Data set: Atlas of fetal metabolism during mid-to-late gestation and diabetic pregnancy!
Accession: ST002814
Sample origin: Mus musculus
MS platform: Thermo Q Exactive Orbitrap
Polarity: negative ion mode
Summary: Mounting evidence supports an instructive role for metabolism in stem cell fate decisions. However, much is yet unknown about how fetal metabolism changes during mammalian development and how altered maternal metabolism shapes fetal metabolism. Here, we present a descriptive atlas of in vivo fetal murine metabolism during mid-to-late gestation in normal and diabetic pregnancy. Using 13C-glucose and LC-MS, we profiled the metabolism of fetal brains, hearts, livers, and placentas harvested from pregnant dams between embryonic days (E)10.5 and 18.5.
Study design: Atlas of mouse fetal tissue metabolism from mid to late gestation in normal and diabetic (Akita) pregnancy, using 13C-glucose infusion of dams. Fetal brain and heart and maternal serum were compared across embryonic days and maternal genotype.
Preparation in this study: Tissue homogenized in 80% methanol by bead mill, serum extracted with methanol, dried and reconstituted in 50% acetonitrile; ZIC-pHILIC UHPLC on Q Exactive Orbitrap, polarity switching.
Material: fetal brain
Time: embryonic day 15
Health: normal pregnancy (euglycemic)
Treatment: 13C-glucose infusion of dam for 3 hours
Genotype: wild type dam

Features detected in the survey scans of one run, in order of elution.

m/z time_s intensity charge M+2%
262.9077 968 4.8e4 - -
146.9648 968 3.0e4 - -
342.8724 968 2.7e4 - -
442.8307 968 1.7e4 - -
344.8524 968 1.7e4 - -
355.8777 968 1.5e4 - -
316.8928 972 2.4e4 - -
323.8741 972 1.7e4 - -
343.8703 972 1.6e4 - -
328.8785 975 8.3e4 - -
394.8496 975 6.8e4 - -
312.9015 975 5.2e4 - -
312.0108 975 5.1e4 - -
264.9080 975 4.3e4 - -
377.9823 975 3.8e4 - -
300.9162 975 3.5e4 - -
448.8362 975 3.1e4 - -
352.8938 975 2.9e4 - -
426.8546 975 2.7e4 - -
368.8681 975 2.7e4 - -
378.8728 975 2.7e4 - -
482.8243 975 2.3e4 - -
429.8374 975 1.9e4 - -
247.9115 975 1.7e4 - -
417.9747 975 1.6e4 - -
548.7950 975 1.3e4 - -
483.9463 975 1.3e4 - -
266.9288 979 8.7e4 - -
303.9018 979 6.2e4 - -
250.9201 979 4.6e4 - -
434.8417 979 3.8e4 - -
370.8719 979 3.4e4 - -
418.8655 979 3.4e4 - -
421.8498 979 3.3e4 - -
388.8648 979 2.9e4 - -
318.8877 979 2.9e4 - -
500.8130 979 2.8e4 - -
239.9289 979 2.8e4 - -
436.8442 979 2.8e4 - -
330.8802 979 2.5e4 - -
258.9089 979 2.2e4 - -
238.9125 979 2.1e4 - -
184.8952 979 1.5e4 - -
291.8949 982 1.1e5 - -
364.8722 982 7.7e4 - -
372.8928 982 7.7e4 - -
344.8763 982 7.3e4 - -
397.8583 982 7.3e4 - -
356.8843 982 6.6e4 - -
183.0303 982 6.4e4 - -
332.9005 982 6.3e4 - -
311.8907 982 6.1e4 - -
438.8643 982 6.1e4 - -
417.8552 982 6.0e4 - -
373.8846 982 5.9e4 - -
336.8880 982 5.4e4 - -
389.8698 982 4.5e4 - -
101.9795 982 3.5e4 - -
371.8695 982 3.2e4 - -
283.9060 982 3.1e4 - -
306.9212 982 2.9e4 - -
320.9021 982 2.8e4 - -
472.8490 982 2.8e4 - -
330.8963 982 2.6e4 - -
564.7897 982 2.4e4 - -
304.9007 982 2.0e4 - -
313.9018 982 1.9e4 - -
406.8691 982 1.9e4 - -
210.0797 982 1.7e4 - -
409.8665 986 7.0e4 - -
450.8409 986 6.4e4 - -
366.8845 986 6.3e4 - -
503.8229 986 5.6e4 - -
495.8346 986 5.2e4 - -
399.8695 986 5.0e4 - -
452.8513 986 4.8e4 - -
556.8047 986 4.7e4 - -
548.8157 986 4.6e4 - -
523.8188 986 4.5e4 - -
515.8302 986 4.4e4 - -
462.8484 986 4.2e4 - -
419.8658 986 4.1e4 - -
576.8008 986 4.0e4 - -
440.8851 986 3.8e4 - -
333.8979 986 3.6e4 - -
376.8660 986 3.5e4 - -
478.8564 986 3.5e4 - -
386.8799 986 3.1e4 - -
384.8754 986 3.0e4 - -
470.8359 986 3.0e4 - -
295.4048 986 2.9e4 - -
396.8609 986 2.9e4 - -
346.8875 986 2.7e4 - -
611.7980 986 2.7e4 - -
432.8568 986 2.5e4 - -
184.9536 986 2.1e4 - -
379.8737 986 1.8e4 - -
249.1491 986 1.8e4 - -
399.8830 986 1.7e4 - -
484.8496 989 1.4e5 - -
654.7857 989 1.2e5 - -
314.8993 989 9.6e4 - -
453.8491 989 8.9e4 - -
348.3869 989 8.7e4 2 -
401.3689 989 7.9e4 - -
368.3830 989 7.9e4 2 -
613.2966 989 6.1e4 2 -
100.9802 989 6.1e4 - -
505.8331 989 5.7e4 - -
652.7891 989 4.9e4 - -
538.8196 989 4.5e4 - -
558.8150 989 4.0e4 - -
343.8957 989 4.0e4 - -
644.7839 989 3.8e4 - -
643.7955 989 3.7e4 - -
485.8372 989 3.2e4 - -
122.9606 989 3.1e4 - -
568.8114 989 2.6e4 - -
664.7791 989 2.5e4 - -
184.9518 989 2.0e4 - -
113.0230 989 1.5e4 - -
579.8089 992 2.4e5 1 -
559.8130 992 2.3e5 - -
685.7726 992 1.9e5 - -
546.8237 992 1.8e5 - -
632.7905 992 1.7e5 - -
738.7551 992 1.5e5 - -
771.7411 992 1.4e5 - -
908.7055 992 1.1e5 - -
791.7382 992 8.5e4 - -
601.8032 992 8.3e4 - -
526.8265 992 8.0e4 - -
802.7396 992 7.3e4 - -
760.7495 992 6.8e4 - -
683.4380 992 6.7e4 - -
844.7212 992 6.4e4 - -
877.7057 992 6.2e4 - -
696.7753 992 6.1e4 - -
707.7671 992 6.1e4 - -
897.7035 992 6.0e4 - -
182.9563 992 5.7e4 - -
580.3110 992 5.5e4 2 -
732.0909 992 5.1e4 - -
754.0801 992 5.0e4 - -
983.6693 992 4.8e4 - -
749.7597 992 4.6e4 - -
666.2793 992 4.5e4 - -
813.7310 992 4.4e4 - -
609.7884 992 4.2e4 - -
178.9745 992 4.2e4 - -
590.8144 992 4.1e4 - -
768.7363 992 3.7e4 - -
855.7237 992 3.5e4 - -
686.2743 992 3.5e4 - -
758.7518 992 3.1e4 - -
359.8909 992 3.0e4 - -
719.2608 992 2.8e4 2 -
292.9085 992 2.4e4 - -
894.6995 992 2.2e4 - -
277.9242 996 1.1e5 - -
726.7462 996 1.1e5 - -
378.8853 996 9.6e4 - -
567.8001 996 9.4e4 - -
122.9615 996 8.7e4 - -
268.9240 996 8.6e4 - -
122.9802 996 8.0e4 - -
693.7592 996 7.5e4 1 -
124.0003 996 6.9e4 - -
746.7456 996 6.7e4 - -
662.7726 996 6.4e4 - -
237.9315 996 5.9e4 - -
165.9722 996 4.0e4 - -
143.0313 996 3.7e4 - -
84.9893 996 3.2e4 - -
100.9697 996 3.0e4 - -
100.9902 996 2.8e4 - -
822.7201 996 2.5e4 - -
739.2582 996 2.4e4 - -
115.0000 996 2.4e4 - -
958.6748 996 2.3e4 - -
182.9460 996 2.2e4 - -
651.7805 996 2.2e4 - -
131.9666 996 1.8e4 - -
375.8683 999 2.1e5 - -
96.9869 999 1.9e5 - -
840.6978 999 1.6e5 - -
620.7822 999 1.4e5 - -
200.9564 999 1.2e5 - -
134.9842 999 1.1e5 - -
673.7644 999 1.1e5 - -
587.7953 999 1.0e5 - -
946.6612 999 9.9e4 - -
640.7773 999 9.6e4 1 -
779.7283 999 6.8e4 - -
461.8365 999 6.4e4 - -
147.9615 999 6.3e4 - -
356.9032 999 6.1e4 - -
160.9635 999 5.7e4 - -
799.7261 999 5.5e4 - -
246.9420 999 5.0e4 - -
